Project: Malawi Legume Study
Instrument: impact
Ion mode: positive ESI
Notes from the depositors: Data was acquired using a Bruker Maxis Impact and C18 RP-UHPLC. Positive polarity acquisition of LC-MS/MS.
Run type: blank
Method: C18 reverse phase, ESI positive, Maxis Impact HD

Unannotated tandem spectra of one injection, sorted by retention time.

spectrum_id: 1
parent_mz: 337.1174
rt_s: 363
mass: [320.228, 303.004, 300.811, 300.024, 295.199, 295.120, 287.098, 278.890, 277.005, 268.855, 244.997, 193.061, 174.905, 125.022]
intensity: [320, 339, 622, 754, 415, 509, 396, 415, 358, 433, 490, 659, 773, 999]

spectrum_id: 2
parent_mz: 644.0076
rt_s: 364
mass: [644.013, 629.327, 611.072, 606.925, 602.026, 554.002, 517.071, 318.066, 317.062, 281.042, 251.020, 183.000, 156.927, 141.051]
intensity: [999, 84, 54, 68, 111, 62, 60, 68, 212, 91, 56, 56, 58, 64]

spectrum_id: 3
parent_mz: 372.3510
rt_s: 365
mass: [369.003, 354.334, 351.006, 349.018, 327.323, 297.990, 276.989, 273.106, 269.939, 247.933, 204.176, 165.940, 139.150, 109.066]
intensity: [444, 638, 458, 999, 527, 666, 458, 430, 527, 721, 416, 458, 638, 500]

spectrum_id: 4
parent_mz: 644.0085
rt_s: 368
mass: [644.013, 578.271, 566.150, 508.980, 365.188, 317.057, 308.337, 282.036, 279.071, 243.032, 225.026, 187.108, 145.047, 115.959]
intensity: [999, 63, 82, 63, 80, 91, 82, 70, 84, 82, 68, 77, 68, 65]

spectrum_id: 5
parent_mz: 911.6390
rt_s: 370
mass: [911.627, 909.720, 886.455, 875.018, 787.981, 768.992, 578.508, 485.179, 456.720, 430.712, 419.810, 186.853, 135.112, 115.077]
intensity: [999, 93, 69, 120, 99, 63, 72, 66, 66, 102, 63, 93, 72, 105]

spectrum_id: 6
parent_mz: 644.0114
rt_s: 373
mass: [644.012, 641.013, 596.022, 583.023, 581.055, 565.779, 539.782, 318.092, 318.061, 317.058, 267.097, 266.871, 207.000, 187.148]
intensity: [999, 62, 52, 65, 52, 69, 52, 52, 50, 97, 52, 58, 88, 62]

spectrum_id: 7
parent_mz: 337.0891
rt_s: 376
mass: [335.190, 318.205, 308.905, 305.999, 296.934, 251.154, 250.986, 249.086, 242.913, 233.155, 165.160]
intensity: [657, 526, 578, 526, 552, 526, 500, 578, 552, 421, 999]

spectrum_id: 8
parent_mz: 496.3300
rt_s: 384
mass: [496.335, 494.265, 494.200, 421.734, 418.917, 377.195, 370.939, 315.037, 313.279, 307.188, 288.931, 278.903, 206.958, 201.041]
intensity: [999, 125, 88, 78, 91, 69, 81, 78, 97, 72, 88, 69, 81, 100]

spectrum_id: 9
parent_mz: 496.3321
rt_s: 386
mass: [496.330, 493.320, 475.094, 437.966, 436.003, 379.813, 313.272, 196.147, 184.075, 181.102, 154.059, 149.032, 128.042, 89.042]
intensity: [999, 49, 81, 44, 51, 46, 97, 44, 49, 48, 46, 55, 46, 48]

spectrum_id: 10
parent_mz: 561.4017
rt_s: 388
mass: [561.403, 533.039, 529.200, 455.062, 437.090, 434.912, 376.777, 364.229, 255.079, 233.078, 136.006, 134.966, 109.092, 102.065]
intensity: [999, 95, 83, 86, 74, 62, 65, 74, 62, 89, 83, 121, 71, 100]

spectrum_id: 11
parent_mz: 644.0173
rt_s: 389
mass: [644.010, 583.507, 582.929, 578.219, 568.290, 510.735, 503.954, 317.059, 310.922, 309.217, 296.934, 208.014, 206.975, 162.032]
intensity: [999, 85, 91, 80, 88, 72, 91, 77, 88, 66, 72, 69, 66, 105]

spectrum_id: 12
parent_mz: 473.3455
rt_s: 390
mass: [473.349, 471.302, 470.309, 458.660, 430.237, 419.093, 299.256, 255.055, 254.146, 251.048, 237.025, 227.027, 177.010, 155.014]
intensity: [999, 109, 88, 75, 92, 105, 109, 82, 99, 82, 95, 85, 78, 99]

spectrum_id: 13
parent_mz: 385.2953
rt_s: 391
mass: [385.293, 383.283, 383.237, 362.429, 327.131, 324.319, 287.187, 286.195, 280.949, 267.930, 263.079, 217.150, 210.874, 155.098]
intensity: [999, 69, 38, 44, 38, 104, 37, 38, 37, 60, 40, 35, 45, 50]

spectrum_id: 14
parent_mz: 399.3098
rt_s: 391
mass: [399.312, 395.976, 378.000, 377.010, 368.221, 366.996, 288.944, 283.254, 241.101, 210.922, 194.936, 133.972, 115.961, 115.940]
intensity: [999, 111, 117, 111, 73, 141, 71, 87, 73, 103, 73, 141, 95, 71]

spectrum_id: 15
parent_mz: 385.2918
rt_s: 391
mass: [385.294, 383.235, 374.440, 362.343, 361.151, 332.222, 331.180, 324.328, 254.992, 247.893, 239.237, 182.913, 181.047, 114.015]
intensity: [999, 69, 97, 83, 69, 169, 100, 173, 90, 66, 62, 62, 73, 62]

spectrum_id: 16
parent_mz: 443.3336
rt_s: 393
mass: [443.335, 441.205, 426.250, 425.747, 423.126, 417.363, 387.004, 358.077, 265.031, 259.139, 235.061, 203.114, 148.987, 83.079]
intensity: [999, 46, 53, 58, 36, 36, 36, 43, 48, 50, 36, 53, 55, 41]

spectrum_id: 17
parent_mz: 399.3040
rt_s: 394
mass: [399.307, 397.256, 367.000, 356.997, 354.896, 339.234, 336.992, 331.959, 305.979, 284.974, 218.974, 185.951, 172.123, 115.959]
intensity: [999, 62, 141, 129, 76, 86, 57, 126, 69, 60, 79, 60, 62, 95]

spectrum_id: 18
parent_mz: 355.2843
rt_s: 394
mass: [355.281, 353.303, 350.314, 333.742, 332.307, 331.301, 295.192, 283.969, 269.245, 268.943, 195.141, 135.081, 125.127, 93.038]
intensity: [999, 80, 47, 51, 49, 115, 64, 49, 47, 44, 68, 49, 44, 54]

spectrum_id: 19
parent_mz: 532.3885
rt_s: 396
mass: [532.389, 530.310, 530.212, 493.328, 470.832, 465.245, 458.872, 446.185, 416.419, 402.210, 377.131, 375.165, 371.173, 330.808]
intensity: [999, 86, 82, 70, 101, 98, 78, 82, 140, 101, 101, 90, 82, 70]

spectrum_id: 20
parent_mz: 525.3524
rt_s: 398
mass: [525.355, 523.342, 509.315, 508.310, 399.780, 342.314, 341.308, 339.298, 235.080, 215.146, 177.121, 173.017, 133.081, 88.038]
intensity: [999, 125, 90, 110, 133, 119, 434, 177, 90, 96, 116, 87, 93, 153]

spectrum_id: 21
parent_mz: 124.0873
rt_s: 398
mass: [124.088, 124.067, 124.036, 123.091]
intensity: [999, 79, 155, 83]

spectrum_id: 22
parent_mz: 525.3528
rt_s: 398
mass: [525.352, 523.274, 509.390, 508.314, 505.333, 479.790, 342.303, 341.306, 310.240, 268.166, 183.204, 121.030, 106.047, 88.039]
intensity: [999, 130, 89, 155, 124, 93, 199, 247, 110, 134, 96, 96, 196, 278]

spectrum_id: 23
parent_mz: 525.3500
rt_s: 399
mass: [525.356, 522.837, 522.347, 379.072, 354.300, 341.303, 341.272, 339.291, 337.273, 313.206, 285.252, 203.111, 186.125, 155.016]
intensity: [999, 49, 58, 41, 53, 49, 65, 83, 47, 49, 44, 47, 41, 43]

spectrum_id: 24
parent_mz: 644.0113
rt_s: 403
mass: [644.012, 584.264, 540.082, 539.908, 352.959, 339.070, 296.907, 279.975, 272.896, 272.865, 240.000, 210.898, 179.088, 154.931]
intensity: [999, 57, 50, 105, 66, 57, 53, 64, 57, 62, 53, 48, 53, 55]

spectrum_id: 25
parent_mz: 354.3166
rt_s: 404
mass: [354.320, 352.063, 349.314, 331.313, 324.274, 313.289, 305.001, 294.867, 235.137, 167.105, 145.106, 135.124, 101.041, 93.033]
intensity: [812, 259, 223, 999, 232, 660, 366, 268, 268, 419, 223, 241, 214, 214]

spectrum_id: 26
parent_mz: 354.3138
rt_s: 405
mass: [354.312, 346.225, 336.333, 332.303, 331.303, 318.198, 314.296, 313.288, 264.276, 254.281, 121.071, 117.072, 84.959, 79.019]
intensity: [532, 228, 187, 286, 999, 164, 199, 362, 240, 164, 169, 193, 158, 187]

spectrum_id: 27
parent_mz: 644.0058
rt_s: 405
mass: [642.472, 617.013, 608.347, 494.927, 487.118, 440.886, 429.010, 300.911, 287.033, 262.919, 247.934, 214.939, 165.016, 158.965]
intensity: [852, 764, 735, 852, 852, 999, 676, 764, 676, 882, 882, 823, 764, 882]

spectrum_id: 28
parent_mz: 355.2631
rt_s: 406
mass: [350.328, 349.286, 332.305, 331.303, 313.292, 309.877, 266.983, 227.134, 189.136, 163.116, 108.052, 96.915, 77.002, 75.024]
intensity: [177, 184, 338, 999, 223, 200, 200, 231, 384, 215, 192, 246, 184, 231]

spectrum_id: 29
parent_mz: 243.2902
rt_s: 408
mass: [243.290, 182.027, 101.953]
intensity: [999, 175, 146]

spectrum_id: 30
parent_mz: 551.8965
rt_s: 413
mass: [549.299, 543.389, 509.253, 394.100, 367.292, 342.311, 298.352, 215.149, 210.981, 175.140, 144.997, 136.009, 117.091, 111.114]
intensity: [494, 333, 322, 269, 376, 279, 290, 591, 322, 365, 376, 279, 999, 301]

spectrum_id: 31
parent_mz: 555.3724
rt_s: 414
mass: [555.377, 553.871, 536.468, 495.056, 475.229, 471.284, 469.248, 458.802, 425.277, 369.321, 260.054, 215.142, 215.063, 147.121]
intensity: [999, 237, 271, 178, 245, 220, 296, 178, 178, 372, 305, 245, 212, 178]

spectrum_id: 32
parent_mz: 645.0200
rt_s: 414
mass: [630.990, 629.354, 618.605, 604.028, 603.388, 586.061, 577.833, 411.213, 360.818, 279.907, 242.930, 186.916, 161.989, 137.011]
intensity: [487, 585, 682, 731, 512, 512, 439, 609, 536, 609, 463, 561, 999, 585]

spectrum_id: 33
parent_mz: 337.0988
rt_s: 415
mass: [337.103, 335.298, 335.223, 333.721, 326.911, 275.218, 268.873, 247.246, 243.914, 231.842, 230.835, 191.083, 126.957, 80.944]
intensity: [999, 28, 30, 37, 31, 45, 31, 33, 44, 58, 39, 39, 35, 42]

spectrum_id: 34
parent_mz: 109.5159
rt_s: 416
mass: [97.010, 96.012, 87.005, 84.002]
intensity: [806, 698, 999, 313]

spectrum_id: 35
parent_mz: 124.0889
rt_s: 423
mass: [124.087, 115.963, 113.959, 84.958]
intensity: [999, 74, 48, 74]

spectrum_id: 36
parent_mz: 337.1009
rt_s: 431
mass: [337.104, 320.252, 267.134, 228.012, 220.949, 214.870, 190.016, 99.064, 90.979]
intensity: [999, 61, 50, 75, 55, 80, 58, 69, 61]

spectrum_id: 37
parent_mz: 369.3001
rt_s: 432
mass: [369.300, 367.370, 352.336, 348.996, 324.331, 309.725, 309.320, 268.263, 260.878, 233.135, 116.997, 86.098, 85.074, 82.027]
intensity: [999, 83, 80, 86, 72, 72, 63, 69, 75, 83, 86, 95, 86, 75]

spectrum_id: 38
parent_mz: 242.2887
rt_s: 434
mass: [197.150, 130.972, 85.101]
intensity: [999, 768, 884]

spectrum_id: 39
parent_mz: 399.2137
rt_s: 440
mass: [399.211, 397.379, 380.305, 379.248, 379.003, 376.994, 376.005, 311.292, 309.963, 289.943, 154.956, 140.068, 116.972, 115.962]
intensity: [999, 93, 83, 80, 80, 176, 80, 104, 90, 107, 104, 76, 118, 138]

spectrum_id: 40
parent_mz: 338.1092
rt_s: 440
mass: [338.108, 313.073, 301.292, 242.847, 200.861, 177.155, 169.043, 167.070, 162.896, 123.085, 115.040]
intensity: [999, 428, 339, 446, 732, 375, 357, 446, 464, 464, 393]

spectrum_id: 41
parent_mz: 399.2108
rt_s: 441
mass: [399.211, 380.362, 378.008, 376.988, 366.994, 360.090, 357.000, 353.295, 332.873, 311.294, 251.937, 209.124, 179.146, 133.969]
intensity: [999, 92, 140, 102, 92, 81, 114, 92, 74, 102, 99, 97, 84, 99]

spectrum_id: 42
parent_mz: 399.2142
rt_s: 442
mass: [399.213, 387.008, 378.008, 377.000, 367.998, 367.273, 367.009, 361.179, 354.991, 312.288, 300.160, 203.109, 137.969, 115.959]
intensity: [999, 156, 68, 85, 142, 80, 71, 80, 61, 99, 59, 85, 80, 57]

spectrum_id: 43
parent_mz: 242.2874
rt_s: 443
mass: [242.285, 221.153, 208.893, 198.955, 197.070, 192.992, 183.166]
intensity: [999, 108, 38, 44, 55, 61, 55]

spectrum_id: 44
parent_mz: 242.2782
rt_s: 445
mass: [199.108, 127.971, 99.115, 85.101, 83.083]
intensity: [536, 512, 585, 999, 707]

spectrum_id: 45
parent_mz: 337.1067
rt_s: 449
mass: [337.107, 335.230, 335.159, 333.222, 332.214, 331.217, 326.908, 321.293, 239.234, 215.068, 206.052, 179.049, 167.121, 80.950]
intensity: [999, 56, 33, 36, 65, 79, 40, 36, 38, 47, 32, 43, 57, 47]

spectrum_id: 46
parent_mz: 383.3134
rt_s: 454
mass: [383.313, 348.972, 346.212, 338.336, 329.011, 325.143, 314.840, 302.852, 231.000, 186.041, 166.135, 109.102, 85.099, 80.949]
intensity: [999, 79, 68, 99, 51, 51, 51, 59, 79, 55, 46, 55, 48, 125]

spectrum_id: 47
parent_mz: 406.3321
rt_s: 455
mass: [406.326, 399.351, 371.232, 362.400, 360.330, 249.100, 244.066, 238.174, 192.113, 184.076, 165.174, 143.120, 129.985, 81.067]
intensity: [999, 83, 77, 73, 77, 96, 70, 80, 67, 211, 67, 83, 67, 77]

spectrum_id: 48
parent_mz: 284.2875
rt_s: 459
mass: [261.887, 259.871, 246.906, 243.125, 238.872, 225.089, 216.920, 174.963, 116.970, 88.073, 80.947]
intensity: [666, 814, 629, 999, 777, 888, 592, 592, 740, 888, 629]

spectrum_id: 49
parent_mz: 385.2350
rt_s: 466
mass: [385.233, 383.318, 383.276, 338.336, 327.063, 325.217, 321.172, 277.184, 260.951, 247.988, 229.015, 203.138, 185.043, 176.037]
intensity: [999, 184, 58, 288, 68, 55, 61, 68, 116, 81, 71, 91, 71, 71]

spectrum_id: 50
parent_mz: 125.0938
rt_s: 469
mass: [116.975, 107.064, 84.962, 84.043, 74.936]
intensity: [999, 488, 510, 621, 666]

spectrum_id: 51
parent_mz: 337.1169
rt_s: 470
mass: [335.318, 335.262, 321.324, 299.199, 279.158, 272.874, 271.905, 252.953, 223.200, 114.091, 98.056, 81.069]
intensity: [377, 999, 339, 301, 434, 434, 509, 434, 471, 603, 452, 301]

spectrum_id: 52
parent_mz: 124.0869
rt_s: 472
mass: [124.087, 116.974]
intensity: [999, 24]

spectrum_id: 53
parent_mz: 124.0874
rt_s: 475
mass: [124.088, 83.062]
intensity: [999, 63]

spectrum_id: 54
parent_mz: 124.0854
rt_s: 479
mass: [124.086, 107.058]
intensity: [999, 33]

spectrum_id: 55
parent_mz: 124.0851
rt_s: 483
mass: [124.087, 117.959]
intensity: [999, 29]

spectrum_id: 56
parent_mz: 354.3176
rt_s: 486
mass: [354.320, 349.305, 336.239, 332.308, 331.304, 314.296, 313.289, 216.924, 184.885, 149.101, 147.084, 121.073, 118.076, 111.115]
intensity: [628, 163, 86, 386, 999, 109, 107, 145, 104, 89, 168, 94, 99, 86]

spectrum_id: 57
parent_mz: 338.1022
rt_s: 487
mass: [336.117, 321.319, 321.287, 262.879, 258.271, 256.267, 203.059, 197.103, 196.979, 184.875, 182.890, 107.972, 95.082, 80.952]
intensity: [219, 219, 229, 344, 198, 999, 177, 177, 177, 302, 198, 271, 312, 271]

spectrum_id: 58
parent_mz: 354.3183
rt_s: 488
mass: [354.321, 349.305, 332.303, 331.303, 331.260, 313.292, 298.164, 147.084, 131.089, 117.073, 95.014, 93.037, 77.004, 75.024]
intensity: [761, 131, 215, 999, 141, 359, 121, 213, 240, 230, 121, 129, 114, 99]

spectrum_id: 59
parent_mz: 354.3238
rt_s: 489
mass: [354.321, 333.310, 331.303, 331.248, 314.307, 313.289, 167.188, 163.103, 147.083, 131.088, 99.068, 95.012, 93.036, 80.947]
intensity: [496, 86, 999, 99, 181, 368, 126, 76, 118, 183, 111, 109, 191, 72]

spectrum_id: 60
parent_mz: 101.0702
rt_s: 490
mass: [101.071, 98.008]
intensity: [999, 70]

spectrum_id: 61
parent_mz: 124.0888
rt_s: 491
mass: [124.087, 116.971]
intensity: [999, 25]

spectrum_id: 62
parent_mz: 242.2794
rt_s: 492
mass: [225.110, 213.141, 184.891, 182.087, 175.959, 158.964, 107.086, 86.104, 85.099]
intensity: [416, 458, 437, 999, 541, 520, 333, 645, 416]

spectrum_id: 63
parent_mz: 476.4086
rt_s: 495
mass: [476.414, 474.370, 432.795, 344.712, 314.789, 307.116, 289.164, 213.025, 184.872, 168.042, 101.072, 98.979, 89.061, 80.946]
intensity: [999, 81, 67, 57, 61, 94, 67, 67, 71, 188, 87, 104, 61, 172]

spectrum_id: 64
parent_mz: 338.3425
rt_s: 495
mass: [336.248, 321.313, 308.856, 282.271, 269.245, 261.259, 226.194, 185.179, 184.890, 170.151, 107.090, 97.099, 97.088, 86.057]
intensity: [595, 553, 574, 574, 659, 595, 617, 489, 489, 999, 999, 553, 489, 553]

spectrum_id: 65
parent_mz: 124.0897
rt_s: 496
mass: [124.087, 120.956, 116.974, 107.067, 82.065, 78.013]
intensity: [999, 19, 24, 26, 22, 28]

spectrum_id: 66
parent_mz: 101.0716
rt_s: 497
mass: [101.070, 98.006]
intensity: [999, 66]

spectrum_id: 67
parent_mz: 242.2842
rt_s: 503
mass: [242.287, 198.126, 175.039]
intensity: [999, 44, 47]

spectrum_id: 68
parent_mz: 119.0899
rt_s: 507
mass: [119.091, 105.939, 102.091]
intensity: [999, 275, 325]

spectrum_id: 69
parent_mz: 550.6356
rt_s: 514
mass: [550.632, 547.494, 534.933, 529.483, 528.075, 480.403, 352.804, 344.772, 298.344, 281.296, 190.902, 186.119, 184.895, 90.976]
intensity: [999, 68, 46, 38, 48, 43, 44, 48, 78, 70, 110, 33, 36, 52]

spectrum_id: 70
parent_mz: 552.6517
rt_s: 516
mass: [550.774, 550.699, 550.630, 550.536, 549.656, 490.738, 446.709, 424.793, 298.343, 226.921, 225.039, 184.884, 100.047, 80.947]
intensity: [52, 128, 999, 68, 61, 50, 57, 50, 99, 72, 59, 115, 65, 66]

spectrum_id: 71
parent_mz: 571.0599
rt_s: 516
mass: [571.055, 569.303, 527.924, 525.050, 375.031, 342.731, 304.139, 273.187, 242.832, 237.073, 208.096, 184.980, 184.890, 145.024]
intensity: [999, 117, 70, 82, 75, 75, 70, 70, 80, 75, 67, 70, 140, 72]

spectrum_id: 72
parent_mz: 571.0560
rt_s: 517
mass: [571.050, 568.582, 526.994, 371.157, 360.739, 346.808, 320.868, 247.830, 216.921, 200.950, 199.091, 175.137, 157.125, 157.027]
intensity: [999, 145, 150, 150, 161, 177, 140, 204, 134, 150, 134, 193, 140, 145]

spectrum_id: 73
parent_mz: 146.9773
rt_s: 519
mass: [146.980, 133.964, 123.964, 106.903, 76.897]
intensity: [372, 99, 999, 56, 60]

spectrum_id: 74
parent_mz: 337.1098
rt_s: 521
mass: [326.906, 321.307, 252.885, 246.895, 202.036, 198.996, 170.968, 80.951]
intensity: [878, 575, 999, 696, 999, 696, 757, 787]

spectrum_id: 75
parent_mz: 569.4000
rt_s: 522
mass: [524.752, 471.427, 353.802, 343.782, 325.230, 275.198, 269.861, 244.170, 231.059, 219.091, 207.082, 200.955, 186.119, 156.990]
intensity: [790, 837, 674, 674, 999, 790, 697, 813, 651, 651, 859, 697, 743, 674]

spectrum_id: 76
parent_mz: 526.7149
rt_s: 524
mass: [524.318, 489.021, 446.711, 346.786, 226.953, 208.916, 192.900, 191.897, 190.902, 190.877, 188.910, 184.891, 182.896, 80.945]
intensity: [143, 89, 185, 103, 98, 279, 122, 115, 999, 129, 94, 129, 87, 96]

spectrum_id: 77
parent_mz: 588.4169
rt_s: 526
mass: [586.481, 586.048, 558.006, 420.786, 391.053, 382.762, 371.790, 352.798, 352.765, 346.802, 282.688, 193.089, 184.890, 155.038]
intensity: [343, 999, 382, 203, 281, 258, 289, 375, 242, 367, 211, 234, 336, 234]

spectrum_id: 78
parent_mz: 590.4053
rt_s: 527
mass: [590.401, 588.897, 588.854, 588.549, 587.546, 354.910, 352.800, 302.219, 284.812, 244.163, 218.926, 186.128, 185.902, 184.889]
intensity: [999, 60, 83, 91, 60, 58, 141, 71, 69, 81, 79, 65, 57, 108]

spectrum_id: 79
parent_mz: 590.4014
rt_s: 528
mass: [590.401, 588.567, 587.561, 456.826, 414.786, 402.754, 380.769, 285.818, 267.180, 247.833, 233.175, 190.908, 190.129, 82.944]
intensity: [999, 51, 106, 42, 38, 51, 41, 36, 50, 37, 47, 79, 37, 47]

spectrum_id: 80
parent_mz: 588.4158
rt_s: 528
mass: [586.046, 558.006, 534.128, 388.863, 352.801, 250.868, 244.161, 226.950, 216.864, 184.888, 171.155, 162.905, 118.094, 82.945]
intensity: [999, 466, 252, 363, 488, 355, 252, 266, 274, 370, 296, 340, 237, 244]

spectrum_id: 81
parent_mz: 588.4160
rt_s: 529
mass: [586.050, 585.469, 558.016, 550.961, 472.802, 371.755, 353.807, 291.216, 284.816, 184.889, 146.110, 117.091, 82.948, 81.032]
intensity: [799, 447, 999, 381, 381, 428, 504, 362, 485, 514, 409, 371, 314, 514]

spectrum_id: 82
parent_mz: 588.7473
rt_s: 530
mass: [586.060, 583.619, 583.390, 574.795, 559.024, 558.017, 537.844, 531.246, 284.824, 247.826, 186.123, 184.885, 87.043, 81.032]
intensity: [999, 400, 365, 388, 459, 635, 611, 423, 400, 411, 423, 599, 505, 682]

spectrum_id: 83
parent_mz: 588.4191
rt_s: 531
mass: [529.017, 456.845, 447.291, 365.212, 325.033, 273.192, 269.929, 268.881, 222.982, 190.893, 187.130, 186.120, 184.892, 154.058]
intensity: [596, 509, 964, 509, 544, 684, 526, 579, 631, 631, 561, 666, 999, 526]

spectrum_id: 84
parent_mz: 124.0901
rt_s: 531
mass: [124.087, 107.060, 100.111, 83.059]
intensity: [999, 27, 15, 30]

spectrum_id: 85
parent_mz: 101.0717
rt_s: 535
mass: [101.070, 101.033, 100.113, 100.078]
intensity: [999, 59, 178, 107]

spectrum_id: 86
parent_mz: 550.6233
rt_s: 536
mass: [548.877, 547.371, 447.716, 403.192, 309.033, 298.348, 280.135, 243.927, 229.167, 190.901, 180.181, 163.146, 157.112, 80.948]
intensity: [357, 428, 333, 440, 393, 999, 416, 333, 369, 844, 321, 619, 393, 511]

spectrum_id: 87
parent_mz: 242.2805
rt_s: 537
mass: [242.284, 238.909, 224.214, 224.077, 207.098, 202.100, 185.056, 184.886, 172.924, 166.066, 159.068, 109.101, 85.097]
intensity: [999, 43, 38, 43, 54, 52, 36, 56, 36, 66, 47, 66, 111]

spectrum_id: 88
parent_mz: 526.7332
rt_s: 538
mass: [447.712, 428.327, 391.205, 286.757, 275.079, 226.952, 208.902, 204.028, 190.902, 184.890, 164.925, 107.088, 101.067, 82.946]
intensity: [72, 86, 75, 81, 86, 173, 83, 78, 999, 256, 69, 92, 92, 101]

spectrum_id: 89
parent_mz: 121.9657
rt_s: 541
mass: [121.967, 103.870, 84.045, 81.954]
intensity: [999, 58, 55, 76]

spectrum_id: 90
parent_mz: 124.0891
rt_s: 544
mass: [124.087, 107.060, 104.993, 84.060, 83.059]
intensity: [999, 6, 8, 12, 26]

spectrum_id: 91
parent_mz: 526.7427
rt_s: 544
mass: [496.341, 446.720, 338.988, 323.053, 280.819, 252.882, 226.957, 208.913, 191.902, 190.902, 188.911, 158.968, 90.975, 80.953]
intensity: [60, 68, 66, 73, 60, 66, 124, 128, 139, 999, 81, 195, 122, 77]
